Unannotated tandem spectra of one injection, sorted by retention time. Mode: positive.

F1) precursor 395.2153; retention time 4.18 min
strong (>30%): 395.216
medium (5-30%): 379.304 379.219 377.206
weak (<5%): 379.179 378.204 203.086 199.050

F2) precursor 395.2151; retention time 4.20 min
strong (>30%): 395.215
medium (5-30%): 379.309 379.218 377.202
weak (<5%): 378.208 331.203 331.171 237.092 148.996 133.008

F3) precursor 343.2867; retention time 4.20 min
strong (>30%): 240.217
medium (5-30%): 325.243 323.230 241.221 183.156 109.072 94.986 76.974
weak (<5%): 324.229 147.023 121.073 117.010 107.057 95.056 95.019

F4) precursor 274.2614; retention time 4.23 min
strong (>30%): 274.261
medium (5-30%): 256.249 106.058 88.045
weak (<5%): 257.253 231.235 230.231 212.218 107.059 102.063 89.049 70.031

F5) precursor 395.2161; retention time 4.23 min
strong (>30%): 395.215
medium (5-30%): 377.205
weak (<5%): 393.290 393.245 393.204 379.305 379.214 219.077 173.038 150.950 149.002 95.057

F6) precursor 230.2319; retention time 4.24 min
strong (>30%): 230.232 212.219
weak (<5%): 168.964

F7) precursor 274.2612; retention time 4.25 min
strong (>30%): 274.261
medium (5-30%): 256.250 106.058 88.045
weak (<5%): 257.252 230.232 212.221 102.063 89.048 70.031

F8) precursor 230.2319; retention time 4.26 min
strong (>30%): 230.232 212.219
weak (<5%): 150.951

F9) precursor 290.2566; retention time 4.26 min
strong (>30%): 290.256 242.233
medium (5-30%): 272.246 243.236 118.060 88.045
weak (<5%): 122.053

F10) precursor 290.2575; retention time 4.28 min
strong (>30%): 290.257 242.233
medium (5-30%): 243.235 118.060 88.045
weak (<5%): 288.277 228.213 122.055

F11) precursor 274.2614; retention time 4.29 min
strong (>30%): 274.260 254.235
medium (5-30%): 272.243 256.246 255.238 235.155 102.065 100.045 88.045 86.028 70.031
weak (<5%): 230.231

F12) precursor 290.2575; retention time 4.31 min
strong (>30%): 290.258 242.232
medium (5-30%): 288.279 243.236 118.060 116.045 88.045
weak (<5%): 288.245 272.251 122.058 118.097 83.055

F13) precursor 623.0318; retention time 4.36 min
strong (>30%): 623.032 540.004 477.986
medium (5-30%): 558.016 541.007 475.989 457.980 455.982 415.966 413.970 393.964 351.952 331.944 289.931
weak (<5%): 559.023 478.987 353.948 333.939 329.947 291.927 290.915 287.935

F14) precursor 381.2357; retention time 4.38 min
strong (>30%): 381.237
medium (5-30%): 363.224 95.057
weak (<5%): 365.240 119.061

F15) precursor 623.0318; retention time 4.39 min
strong (>30%): 623.032 540.004 477.986
medium (5-30%): 558.016 541.007 475.989 457.979 455.983 415.967 413.971 393.964 351.951 331.944 289.931
weak (<5%): 478.983 395.959 353.947

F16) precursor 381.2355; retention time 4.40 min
strong (>30%): 381.234
medium (5-30%): 363.223 293.127

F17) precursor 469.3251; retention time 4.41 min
strong (>30%): 469.325
medium (5-30%): 329.163 193.066 109.076

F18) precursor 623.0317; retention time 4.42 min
strong (>30%): 623.032 540.004 477.986
medium (5-30%): 558.015 541.006 475.990 457.978 455.983 415.966 413.971 393.963 351.953 331.943 289.930
weak (<5%): 478.984 333.941 290.915 269.924 125.967

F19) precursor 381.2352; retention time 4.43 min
strong (>30%): 381.236
medium (5-30%): 379.215 363.227
weak (<5%): 119.014

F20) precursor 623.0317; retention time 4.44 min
strong (>30%): 623.032 540.004 477.986
medium (5-30%): 558.016 541.007 475.990 457.978 455.983 415.967 413.973 393.964 351.953 331.945 289.932
weak (<5%): 478.983 395.960 353.947 333.939 290.914 287.938 269.924

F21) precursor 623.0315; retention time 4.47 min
strong (>30%): 623.032 540.004 477.985
medium (5-30%): 558.016 541.007 475.990 457.977 455.983 415.967 413.970 393.963 351.951 331.945 289.931
weak (<5%): 395.959 373.955 353.948 333.940 290.916 287.935 269.924

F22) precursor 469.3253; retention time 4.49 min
strong (>30%): 469.327
medium (5-30%): 329.168 131.028 97.034

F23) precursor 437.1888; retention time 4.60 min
strong (>30%): 437.188
medium (5-30%): 435.316 293.050 209.006 152.041
weak (<5%): 344.011 335.122 310.057 278.061

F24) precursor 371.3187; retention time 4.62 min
strong (>30%): 268.249
medium (5-30%): 369.416 369.250 368.425 337.206 269.252 268.290 211.186 133.077 117.012 109.074 95.056 94.989 76.973

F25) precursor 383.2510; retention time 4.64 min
strong (>30%): 383.250 381.237
weak (<5%): 363.229 136.900 109.072 97.071

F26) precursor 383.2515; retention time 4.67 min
strong (>30%): 383.249 381.234
medium (5-30%): 363.225
weak (<5%): 365.241 321.186 123.053 81.039

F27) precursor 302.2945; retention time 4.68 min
strong (>30%): 302.294
medium (5-30%): 284.282 106.058 88.045
weak (<5%): 285.288 258.265 247.071 240.254 173.111 121.075 102.064 70.031

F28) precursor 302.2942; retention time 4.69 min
strong (>30%): 302.294
medium (5-30%): 284.283 106.058 102.062 88.046
weak (<5%): 285.286 258.269 240.250 154.996 70.033

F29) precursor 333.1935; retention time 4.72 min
strong (>30%): 333.194
medium (5-30%): 331.182 235.115
weak (<5%): 295.158 225.029 221.134 170.993 159.094 147.096

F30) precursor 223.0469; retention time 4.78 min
strong (>30%): 208.994 207.015 190.982
medium (5-30%): 214.968 210.992 209.996 208.015 196.956 191.981 170.995 169.016 132.992 73.013
weak (<5%): 192.986

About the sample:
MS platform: impact HD
Run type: pooled QC
Data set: Human Skin Microbiome Isolates
MassIVE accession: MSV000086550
